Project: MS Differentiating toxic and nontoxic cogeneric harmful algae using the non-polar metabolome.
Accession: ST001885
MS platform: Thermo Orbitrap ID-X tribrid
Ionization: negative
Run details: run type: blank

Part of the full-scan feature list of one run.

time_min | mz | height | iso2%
1.58 | 663.643 | 7.2e4 | -
1.58 | 373.045 | 6.5e4 | -
1.58 | 744.954 | 5.8e4 | -
1.58 | 827.594 | 4.4e4 | -
1.58 | 303.007 | 4.3e4 | -
1.59 | 449.006 | 4.4e4 | -
1.60 | 713.616 | 1.1e5 | -
1.60 | 715.614 | 9.9e4 | -
1.60 | 711.618 | 7.7e4 | -
1.60 | 701.589 | 6.3e4 | -
1.60 | 717.611 | 5.6e4 | -
1.60 | 1213.363 | 5.6e4 | -
1.60 | 581.022 | 4.9e4 | -
1.61 | 563.015 | 4.4e4 | -
1.62 | 419.051 | 7.3e4 | -
1.62 | 371.014 | 4.6e4 | -
1.63 | 182.988 | 5.8e4 | -
1.66 | 374.989 | 4.2e4 | -
1.67 | 327.190 | 5.0e4 | -
1.67 | 356.078 | 4.5e4 | -
1.68 | 346.144 | 5.3e4 | -
1.68 | 351.221 | 4.7e4 | -
1.68 | 249.150 | 4.6e4 | -
1.68 | 713.023 | 4.3e4 | -
1.68 | 368.999 | 4.3e4 | -
1.68 | 231.885 | 4.3e4 | -
1.69 | 618.960 | 6.7e4 | -
1.69 | 454.191 | 5.6e4 | -
1.69 | 695.052 | 4.7e4 | -
1.69 | 294.982 | 4.4e4 | -
1.70 | 397.238 | 8.7e4 | -
1.70 | 250.849 | 4.5e4 | -
1.70 | 833.024 | 4.5e4 | -
1.70 | 773.061 | 4.4e4 | -
1.70 | 232.985 | 4.3e4 | -
1.70 | 795.046 | 4.2e4 | -
1.70 | 316.986 | 4.1e4 | -
1.70 | 471.009 | 4.0e4 | -
1.71 | 218.989 | 6.9e4 | -
1.71 | 825.037 | 5.1e4 | -
